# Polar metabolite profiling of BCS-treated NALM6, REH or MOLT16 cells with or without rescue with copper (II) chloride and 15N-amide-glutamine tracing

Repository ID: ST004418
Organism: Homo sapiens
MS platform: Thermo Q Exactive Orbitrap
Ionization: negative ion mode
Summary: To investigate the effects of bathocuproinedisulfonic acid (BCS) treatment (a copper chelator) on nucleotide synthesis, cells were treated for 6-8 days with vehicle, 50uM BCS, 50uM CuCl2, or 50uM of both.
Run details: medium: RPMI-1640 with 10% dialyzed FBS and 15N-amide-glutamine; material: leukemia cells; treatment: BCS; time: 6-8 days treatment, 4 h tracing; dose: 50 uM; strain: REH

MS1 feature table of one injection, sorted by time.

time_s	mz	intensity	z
764	126.988	2.0e5	-
764	96.004	2.0e5	-
764	164.019	1.9e5	-
764	137.037	1.6e5	-
764	246.026	1.6e5	-
765	197.997	1.8e6	-
765	197.995	1.5e6	-
765	124.996	9.7e5	-
765	219.969	9.7e5	-
765	136.996	9.4e5	-
765	198.061	6.6e5	-
765	154.986	3.7e5	-
765	123.996	2.8e5	-
765	198.016	2.3e5	-
765	154.995	2.2e5	-
765	154.049	1.9e5	-
765	111.996	1.6e5	-
767	287.042	1.6e5	-
767	151.995	1.1e6	-
767	198.000	4.8e5	-
767	339.058	4.7e5	-
767	251.042	3.1e5	-
767	369.058	2.5e5	1
767	115.042	1.7e5	-
768	197.979	1.2e6	-
768	461.059	1.1e6	1
768	143.109	2.3e5	-
768	131.000	2.1e5	-
768	259.047	1.8e5	-
768	267.073	1.7e5	-
768	372.058	1.7e5	1
768	123.988	1.7e5	-
768	233.031	1.7e5	-
770	96.970	6.4e5	-
770	105.021	3.4e5	-
770	236.998	2.5e5	-
770	259.962	2.0e5	-
771	349.042	2.9e5	1
771	154.007	3.2e5	-
771	378.049	2.9e5	-
771	422.088	2.0e5	-
771	201.983	1.6e5	-
773	304.032	1.9e5	-
774	331.032	1.9e5	-
774	337.960	1.7e5	1
776	134.995	3.2e5	-
776	375.069	2.7e5	1
778	172.027	6.1e5	-
779	87.009	4.9e5	-
779	217.019	1.6e5	-
780	427.054	3.7e5	-
780	516.967	2.5e5	-
781	256.956	9.2e5	-
782	388.946	6.6e5	-
782	116.988	1.7e5	-
784	87.009	5.8e5	-
785	145.016	1.1e6	-
785	138.967	4.8e5	-
785	117.021	4.2e5	-
785	116.980	1.8e5	-
785	112.990	1.6e5	-
787	337.042	1.0e6	1
787	115.005	6.2e5	-
788	116.001	1.9e5	-
790	543.953	5.2e5	1
790	522.982	3.4e5	-
790	116.980	1.7e5	-
791	521.985	8.3e5	-
791	524.976	6.2e5	1
791	546.944	4.1e5	1
793	580.026	2.2e5	1
793	579.029	1.6e5	-
793	112.990	1.6e5	-
794	141.021	6.9e5	1
794	271.474	2.3e5	-
797	128.037	7.6e5	-
797	219.016	6.4e5	1
797	312.037	1.8e5	1
798	345.058	7.0e5	1
799	315.995	2.6e5	-
803	349.042	4.2e5	-
803	289.021	1.9e5	-
803	455.061	1.6e5	1
806	231.016	2.5e5	-
806	159.031	2.6e5	-
806	245.031	2.4e5	-
808	129.021	1.1e6	-
809	229.977	6.2e5	-
813	259.010	2.5e5	1
813	205.000	1.7e5	-
814	187.967	2.5e5	-
814	126.021	1.7e5	-
817	229.960	3.9e5	-
817	199.009	5.5e5	-
818	337.042	8.6e5	1
818	313.005	3.5e5	-
823	394.064	2.1e5	1
823	72.993	1.6e5	-
823	143.000	1.6e5	-
826	292.979	2.0e5	-
832	319.032	4.7e5	1
834	345.058	6.2e5	1
834	138.021	8.5e5	-
835	128.037	7.8e5	1
837	382.966	4.2e5	-
837	159.529	4.7e5	2
837	216.052	4.4e5	-
837	209.010	2.7e5	-
837	373.042	2.4e5	-
838	240.052	1.3e6	1
838	364.027	3.9e5	1
838	663.116	2.4e5	1
838	342.045	1.4e6	1
838	110.026	5.1e5	-
838	165.021	3.3e5	-
838	424.038	1.8e5	-
838	284.042	1.8e5	1
838	146.047	1.7e5	-
840	217.036	1.7e5	-
841	335.063	6.4e5	1
842	273.062	2.7e5	1
842	435.079	1.6e5	1
843	138.021	7.8e5	-
843	424.055	1.9e5	-
846	275.042	2.1e5	-
848	129.021	1.1e6	-
848	153.114	2.1e5	-
861	89.025	5.6e5	-
867	138.021	7.8e5	-
867	131.084	6.6e5	-
869	347.027	1.3e6	1
877	131.084	1.4e6	1
877	195.088	6.6e5	1
877	178.061	3.6e5	-
880	183.114	1.5e6	-
880	138.095	2.9e5	-
880	369.199	2.8e5	-
880	235.080	2.6e5	-
884	205.096	2.0e5	-
890	116.930	3.8e5	-
890	442.933	1.9e5	1
892	194.907	4.7e5	-
893	519.051	2.2e5	1
896	254.983	3.3e5	1
901	214.001	1.2e6	-
908	364.991	1.3e6	1
908	129.021	1.0e6	-
908	115.005	9.1e5	-
908	138.021	8.7e5	-
908	138.988	7.0e5	-
908	152.990	6.9e5	-
908	276.987	4.6e5	-
908	229.987	3.4e5	-
908	275.014	3.2e5	-
908	207.016	3.0e5	-
908	362.994	2.9e5	-
908	146.047	2.7e5	-
908	260.993	2.6e5	1
908	416.948	2.4e5	1
908	367.052	2.3e5	-
908	155.002	2.1e5	-
908	350.976	1.7e5	-
908	373.040	1.7e5	-
919	170.011	3.8e5	-
924	298.914	1.6e5	-
925	129.021	8.2e5	-
927	384.004	2.5e5	-
927	141.021	2.0e5	-
927	254.983	1.6e5	1
932	127.005	3.3e5	-
936	129.021	7.5e5	-
938	138.021	6.5e5	-
944	213.983	2.0e6	-
945	378.989	5.6e5	-
947	128.037	6.9e5	-
947	138.021	6.6e5	-
947	258.922	2.8e5	-
948	167.977	2.5e5	1
948	426.956	2.1e5	1
950	366.971	2.0e5	-
950	129.021	7.6e5	-
950	322.981	2.1e5	1
950	454.925	2.0e5	-
950	155.002	1.8e5	-
951	145.016	7.5e5	-
951	127.005	3.2e5	-
951	212.974	1.6e5	-
953	432.943	3.5e5	1
953	168.985	2.6e5	-
955	138.021	6.8e5	-
955	198.956	1.6e5	-
958	145.016	7.4e5	-
961	129.021	7.5e5	-
964	145.016	8.0e5	-
965	335.009	2.9e5	1
967	141.003	3.1e5	-
967	444.949	1.6e5	-
968	138.021	6.5e5	-
976	94.993	2.6e5	-
990	166.056	2.0e5	-
993	145.016	9.6e5	-
993	257.982	3.9e5	1
994	363.978	9.6e5	1
1005	129.021	6.6e5	-
1007	381.989	3.4e5	1
1016	154.949	5.6e5	-
1018	145.016	6.8e5	-
1019	129.021	6.5e5	-
1024	406.903	2.4e5	-
1029	328.926	3.6e5	-
1034	425.972	3.7e5	1
1035	172.959	1.4e6	-
1035	129.021	6.4e5	-
1035	232.926	2.8e5	-
1043	89.025	5.0e5	-
1049	138.021	6.0e5	-
1050	129.021	6.0e5	-
1055	250.949	2.4e5	-
1067	314.887	1.9e5	-
1070	145.016	5.8e5	-
1086	254.920	1.6e5	-
1095	89.025	5.1e5	-
1098	180.960	1.9e5	-
1098	204.914	1.7e5	-
1101	138.021	5.6e5	-
1101	172.972	1.9e5	-
1103	94.993	3.8e5	-
1108	94.993	4.1e5	-
1113	365.993	5.0e5	1
1114	310.878	1.7e5	-
1115	244.907	2.1e5	-
1115	246.931	1.6e5	-
1118	416.843	1.6e5	-
1123	80.012	5.3e5	-
1127	120.974	1.9e5	-
1130	124.003	2.9e5	-
1130	803.071	2.2e5	-
1130	825.060	1.9e5	3
1130	873.713	1.8e5	-
1132	162.967	4.7e5	-
1132	162.952	2.5e5	-
1132	931.193	2.3e5	-
1133	99.009	3.8e5	-
1133	416.948	1.8e5	-
1135	96.978	2.1e5	-
1135	199.172	1.7e5	-
1135	333.899	1.6e5	-
1136	438.866	1.6e5	-
1136	188.949	3.1e5	-
1136	182.924	2.7e5	-
1136	244.964	2.6e5	-
1136	101.990	2.5e5	-
1136	79.865	2.2e5	-
1136	189.008	1.7e5	-
1136	295.036	1.7e5	-
1136	98.025	1.7e5	-
1136	335.057	1.7e5	-
1138	144.977	2.5e6	-
1138	162.954	8.4e5	-
1138	789.739	4.9e5	-
1138	163.996	4.2e5	-
1138	294.918	4.1e5	-
1138	122.974	3.2e5	-
1138	268.939	2.2e5	-
1138	70.313	1.8e5	-
1138	122.933	1.8e5	-
1138	334.733	1.8e5	-
1138	270.962	1.7e5	-
1138	377.910	1.6e5	-
1139	442.866	1.1e6	-
1139	368.384	2.3e6	1
1139	348.889	1.7e6	-
1139	666.282	1.2e6	-
1139	162.968	7.8e5	-
1139	696.772	7.5e5	-
1139	286.891	6.4e5	-
1139	352.863	5.8e5	-
1139	185.977	5.4e5	-
1139	124.003	4.0e5	-
1139	458.828	3.9e5	-
1139	79.865	3.4e5	-
1139	228.841	3.4e5	-
1139	372.894	3.2e5	-
1139	354.860	3.1e5	-
1139	387.879	2.5e5	-
1139	394.852	2.2e5	-
1139	100.002	2.2e5	-
1139	73.978	2.2e5	-
1139	661.450	2.2e5	-
1139	478.859	1.7e5	-
1139	439.863	1.7e5	-
1139	403.877	1.6e5	-
1140	580.814	3.8e5	-
1141	270.943	2.4e6	-
1141	309.952	2.1e6	-
1141	376.907	1.7e6	-
1141	189.944	1.4e6	-
1141	480.854	1.3e6	-
1141	758.754	1.2e6	-
1141	277.925	1.0e6	-
1141	772.246	9.8e5	-
1141	950.687	8.7e5	-
1141	180.928	6.9e5	-
1141	164.979	6.8e5	-
1141	686.778	6.4e5	-
1141	362.892	5.9e5	-
1141	188.931	4.9e5	-
1141	237.933	4.9e5	-
1141	315.402	4.4e5	-
1141	243.980	4.1e5	-
1141	402.885	4.0e5	-
1141	420.865	3.8e5	-
1141	707.770	3.8e5	-
1141	760.753	3.4e5	-
1141	866.719	3.3e5	-
1141	878.711	3.2e5	-
1141	767.748	3.0e5	-
1141	246.943	2.7e5	-
1141	498.820	2.2e5	-
1141	434.856	2.2e5	-
1141	165.021	2.1e5	-
1141	83.726	1.9e5	-
1141	384.876	1.9e5	-
1141	73.728	1.8e5	-
1141	220.920	1.7e5	-
1141	182.006	1.6e5	-
1142	441.865	1.9e6	-
1142	402.873	1.9e6	-
1142	560.317	1.2e6	-
1142	860.048	1.0e6	-
1142	124.973	6.4e5	-
1142	392.856	5.5e5	-
1142	944.021	5.4e5	-
1142	400.891	5.1e5	-
1142	813.736	3.7e5	-
1142	378.887	3.3e5	-
1142	732.427	3.0e5	-
1142	356.905	2.6e5	-
1142	481.888	2.3e5	-
1142	417.862	1.9e5	-
1142	706.781	1.8e5	-
1142	354.893	1.6e5	-
1142	336.891	1.6e5	-
1143	527.332	2.5e5	2
1143	164.966	1.7e6	-
1143	416.900	1.4e6	1
1143	484.851	1.3e6	-
1143	754.083	1.1e6	-
1143	633.296	8.8e5	2
1143	256.928	7.9e5	-
1143	134.975	6.5e5	-
1143	156.956	6.3e5	-
1143	826.732	6.3e5	-
1143	270.929	6.1e5	-
1143	825.228	5.5e5	-
1143	878.210	5.0e5	-
1143	898.207	4.8e5	-
1143	825.060	4.6e5	-
1143	343.897	4.5e5	-
1143	454.352	3.8e5	-
1143	567.831	3.3e5	-
1143	82.973	3.3e5	-
1143	440.893	3.1e5	-
1143	165.975	2.8e5	-
1143	73.978	2.8e5	-
1143	76.200	2.7e5	-
1143	648.119	2.5e5	-
1143	683.775	2.3e5	3
1143	588.837	2.3e5	-
1143	91.638	2.2e5	-
1143	100.219	2.2e5	-
1143	540.821	2.1e5	-
1143	143.109	1.8e5	-
1143	401.084	1.8e5	-
1143	400.661	1.7e5	-
1143	641.777	1.6e5	-
1145	294.887	5.6e5	-
1145	697.106	2.8e5	-
1145	590.816	2.2e5	-
1145	652.790	2.1e6	1
1145	272.922	1.9e6	-
1145	296.908	1.8e6	1
1145	163.965	1.8e6	-
1145	336.901	1.7e6	-
1145	526.829	1.7e6	-
1145	719.264	1.4e6	-
1145	789.405	1.2e6	-
1145	295.406	1.1e6	-
1145	732.093	9.3e5	-
1145	686.278	9.3e5	1
1145	767.414	9.0e5	-
1145	190.956	7.9e5	-
1145	482.872	7.7e5	-
1145	375.923	5.1e5	-
1145	845.225	4.6e5	-
1145	163.016	4.0e5	-
1145	228.948	3.9e5	-
1145	79.865	3.7e5	-
1145	229.023	3.3e5	-
1145	168.963	3.1e5	-
